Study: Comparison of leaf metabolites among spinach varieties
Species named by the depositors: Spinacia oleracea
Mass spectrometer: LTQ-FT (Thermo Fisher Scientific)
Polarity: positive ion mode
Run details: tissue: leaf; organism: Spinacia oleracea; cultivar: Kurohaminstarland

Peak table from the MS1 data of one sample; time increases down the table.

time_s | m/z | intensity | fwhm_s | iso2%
1685 | 235.180 | 1.8e5 | 34 | -
1688 | 809.396 | 3.1e5 | 18 | 12
1688 | 988.475 | 1.7e5 | 19 | 18
1690 | 971.449 | 5.0e5 | 19 | 16
1698 | 235.180 | 1.5e5 | 22 | -
1705 | 714.370 | 6.1e4 | 29 | -
1709 | 378.035 | 2.3e5 | 43 | 30
1709 | 724.288 | 7.8e4 | 12 | -
1709 | 714.270 | 6.1e4 | 27 | -
1711 | 1409.619 | 2.0e5 | 10 | -
1711 | 714.570 | 6.7e4 | 23 | -
1717 | 714.470 | 7.0e4 | 29 | -
1719 | 1307.587 | 3.5e5 | 9 | 27
1719 | 1308.089 | 1.1e5 | 9 | -
1719 | 563.139 | 7.3e4 | 9 | -
1719 | 1324.615 | 6.3e4 | 9 | -
1722 | 781.436 | 7.8e4 | 7 | -
1722 | 943.489 | 6.6e4 | 9 | -
1726 | 439.357 | 2.2e5 | 10 | -
1726 | 1059.536 | 8.8e4 | 10 | -
1726 | 897.484 | 8.6e4 | 10 | -
1726 | 1076.562 | 7.7e4 | 11 | -
1733 | 380.032 | 6.7e4 | 37 | -
1737 | 317.065 | 2.3e5 | 13 | -
1739 | 807.379 | 2.0e5 | 15 | 10
1739 | 969.432 | 1.4e5 | 17 | 10
1742 | 986.459 | 1.3e5 | 17 | 15
1742 | 607.129 | 7.4e4 | 11 | -
1744 | 376.038 | 2.4e5 | 9 | -
1751 | 939.458 | 7.9e4 | 9 | -
1755 | 347.076 | 3.0e5 | 10 | -
1759 | 669.144 | 1.9e5 | 9 | 9
1763 | 809.395 | 1.2e5 | 16 | -
1763 | 988.474 | 5.9e4 | 15 | -
1770 | 376.038 | 2.5e5 | 9 | -
1774 | 663.302 | 6.5e4 | 9 | -
1776 | 649.394 | 9.5e4 | 7 | -
1777 | 699.155 | 9.3e5 | 10 | 7
1777 | 376.038 | 2.9e5 | 18 | -
1781 | 974.531 | 6.6e4 | 8 | -
1784 | 235.180 | 1.7e5 | 251 | -
1786 | 378.035 | 2.2e5 | 32 | -
1788 | 439.357 | 1.9e5 | 10 | -
1788 | 944.521 | 1.2e5 | 10 | -
1788 | 765.441 | 7.0e4 | 10 | -
1788 | 633.399 | 6.0e4 | 10 | -
1790 | 1155.840 | 9.8e4 | 11 | -
1794 | 1277.576 | 1.9e5 | 12 | 26
1799 | 235.181 | 1.3e5 | 10 | -
1813 | 1145.535 | 6.5e4 | 12 | -
1818 | 683.160 | 1.4e5 | 11 | -
1820 | 699.155 | 6.5e4 | 11 | -
1827 | 793.400 | 1.9e5 | 24 | 9
1827 | 955.452 | 6.8e4 | 18 | -
1829 | 972.479 | 1.6e5 | 26 | 17
1831 | 439.357 | 1.6e5 | 27 | -
1839 | 713.170 | 7.7e5 | 12 | 9
1839 | 376.038 | 3.0e5 | 82 | -
1841 | 378.035 | 2.2e5 | 35 | 33
1852 | 645.291 | 1.5e5 | 11 | -
1860 | 683.160 | 2.3e5 | 9 | -
1863 | 376.038 | 2.7e5 | 11 | -
1863 | 380.032 | 6.4e4 | 22 | -
1873 | 969.346 | 9.5e4 | 40 | -
1873 | 380.032 | 6.9e4 | 16 | -
1875 | 731.291 | 2.8e5 | 12 | 8
1875 | 808.291 | 8.8e4 | 46 | -
1875 | 969.747 | 6.4e4 | 35 | -
1879 | 969.547 | 8.6e4 | 41 | -
1879 | 807.790 | 7.7e4 | 55 | -
1879 | 969.146 | 6.4e4 | 53 | -
1887 | 807.957 | 1.2e5 | 42 | -
1889 | 811.417 | 6.7e4 | 469 | -
1891 | 380.032 | 6.9e4 | 52 | -
1915 | 667.128 | 1.1e5 | 10 | -
1927 | 810.414 | 1.7e5 | 835 | -
1935 | 697.139 | 8.1e5 | 11 | 8
1935 | 235.181 | 1.5e5 | 17 | -
1937 | 376.038 | 2.3e5 | 11 | -
1939 | 380.032 | 6.4e4 | 23 | -
1944 | 215.164 | 1.2e5 | 8 | -
1956 | 380.032 | 6.0e4 | 20 | -
1972 | 380.032 | 6.1e4 | 26 | -
1976 | 235.180 | 1.6e5 | 64 | -
1976 | 681.144 | 6.0e4 | 10 | -
1978 | 993.355 | 6.2e4 | 66 | -
1980 | 697.139 | 7.2e4 | 12 | -
1980 | 992.753 | 6.9e4 | 54 | -
1986 | 993.155 | 9.3e4 | 58 | -
1992 | 992.954 | 9.3e4 | 60 | -
1994 | 235.180 | 1.6e5 | 10 | -
1998 | 380.032 | 6.0e4 | 9 | -
2000 | 376.038 | 2.7e5 | 142 | 2
2002 | 711.155 | 5.1e5 | 11 | 11
2024 | 681.144 | 3.6e5 | 11 | 8
2026 | 380.032 | 6.6e4 | 78 | -
2033 | 812.442 | 6.1e4 | 10 | -
2043 | 781.436 | 9.9e4 | 10 | -
2057 | 235.181 | 1.2e5 | 8 | -
2082 | 235.181 | 1.4e5 | 16 | -
2099 | 376.038 | 2.9e5 | 166 | -
2114 | 617.419 | 6.0e4 | 16 | -
2124 | 540.612 | 8.0e4 | 402 | -
2136 | 380.032 | 6.4e4 | 70 | -
2140 | 809.395 | 1.5e5 | 18 | -
2143 | 826.422 | 7.9e4 | 21 | -
2159 | 677.374 | 3.2e5 | 10 | 7
2159 | 694.400 | 2.0e5 | 10 | -
2163 | 1092.316 | 1.4e5 | 15 | -
2165 | 1092.065 | 1.1e5 | 15 | -
2169 | 266.232 | 7.5e4 | 31 | -
2172 | 376.039 | 2.0e5 | 12 | -
2176 | 266.232 | 1.3e5 | 15 | -
2176 | 249.206 | 6.0e4 | 15 | -
2179 | 404.206 | 7.4e4 | 7 | -
2179 | 387.180 | 6.9e4 | 7 | -
2189 | 253.081 | 7.2e4 | 7 | -
2191 | 253.086 | 1.9e6 | 9 | -
2194 | 126.543 | 8.5e4 | 8 | -
2196 | 253.085 | 4.6e6 | 11 | 1
2196 | 505.164 | 8.6e5 | 11 | 6
2196 | 378.035 | 2.2e5 | 16 | -
2196 | 126.543 | 1.3e5 | 11 | -
2199 | 126.542 | 6.4e4 | 11 | -
2202 | 253.086 | 1.8e6 | 7 | -
2202 | 677.373 | 1.7e5 | 10 | -
2202 | 694.400 | 1.3e5 | 10 | -
2211 | 376.038 | 2.7e5 | 22 | 77
2211 | 476.277 | 6.6e4 | 9 | -
2211 | 380.032 | 6.5e4 | 74 | -
2223 | 253.086 | 7.8e4 | 12 | -
2231 | 599.409 | 3.0e5 | 14 | 8
2237 | 253.086 | 5.9e4 | 6 | -
2242 | 376.038 | 2.7e5 | 28 | 6
2242 | 380.032 | 6.4e4 | 24 | 19
2247 | 476.277 | 8.1e4 | 12 | -
2249 | 615.404 | 1.0e5 | 13 | 14
2260 | 518.324 | 3.5e5 | 9 | -
2260 | 297.076 | 9.7e4 | 11 | -
2260 | 380.032 | 6.3e4 | 11 | -
2282 | 378.035 | 2.2e5 | 14 | 31
2292 | 378.035 | 1.8e5 | 8 | -
2299 | 518.324 | 3.1e5 | 10 | -
2299 | 380.032 | 6.7e4 | 17 | -
2302 | 736.490 | 7.1e4 | 184 | -
2305 | 740.522 | 7.0e4 | 314 | -
2307 | 378.035 | 2.2e5 | 100 | 30
2309 | 621.270 | 1.1e5 | 176 | -
2325 | 376.038 | 2.8e5 | 94 | -
2348 | 478.292 | 1.3e5 | 10 | -
2350 | 235.180 | 1.5e5 | 12 | -
2352 | 376.039 | 2.2e5 | 11 | -
2369 | 376.038 | 2.5e5 | 14 | -
2371 | 235.181 | 1.6e5 | 16 | -
2384 | 235.180 | 1.7e5 | 169 | -
2386 | 599.409 | 5.2e5 | 13 | 9
2389 | 478.293 | 1.2e5 | 11 | -
2411 | 415.211 | 1.0e5 | 5 | -
2414 | 520.340 | 3.2e5 | 11 | -
2414 | 380.032 | 6.8e4 | 36 | -
2416 | 432.238 | 2.8e5 | 10 | -
2416 | 415.211 | 2.2e5 | 8 | -
2416 | 378.035 | 2.1e5 | 24 | -
2416 | 846.443 | 6.8e4 | 8 | -
2416 | 338.341 | 6.6e4 | 13 | -
2416 | 790.242 | 6.3e4 | 13 | 91
2428 | 532.348 | 7.7e4 | 13 | -
2434 | 599.409 | 1.1e5 | 12 | -
2453 | 235.180 | 1.7e5 | 32 | -
2453 | 338.341 | 1.2e5 | 11 | -
2460 | 520.340 | 3.7e5 | 11 | 2
2460 | 235.181 | 1.7e5 | 11 | -
2462 | 378.035 | 2.2e5 | 50 | -
2465 | 532.348 | 2.2e5 | 12 | -
2465 | 515.321 | 2.0e5 | 12 | -
2467 | 338.342 | 1.4e5 | 13 | -
2482 | 376.038 | 2.9e5 | 109 | -
2482 | 338.341 | 1.6e5 | 14 | -
2483 | 235.180 | 1.8e5 | 9 | -
2490 | 583.414 | 2.4e6 | 13 | 8
2490 | 291.708 | 7.8e4 | 13 | -
2493 | 338.342 | 1.8e5 | 41 | -
2508 | 235.180 | 2.1e5 | 21 | -
2508 | 454.292 | 1.7e5 | 12 | -
2521 | 235.181 | 1.5e5 | 11 | -
2524 | 714.507 | 1.8e5 | 153 | -
2527 | 235.180 | 1.8e5 | 32 | -
2528 | 380.032 | 7.2e4 | 37 | -
2534 | 778.524 | 6.7e4 | 9 | -
2539 | 338.342 | 1.4e5 | 24 | -
2542 | 235.180 | 2.1e5 | 14 | -
2551 | 780.540 | 2.6e5 | 51 | -
2552 | 235.180 | 1.6e5 | 6 | -
2566 | 235.180 | 1.6e5 | 15 | -
2583 | 954.618 | 5.2e5 | 111 | -
2583 | 380.032 | 9.5e4 | 76 | -
2583 | 956.624 | 7.5e4 | 110 | -
2586 | 235.180 | 2.0e5 | 6 | -
2588 | 775.537 | 2.8e5 | 91 | 12
2588 | 780.572 | 2.0e5 | 125 | -
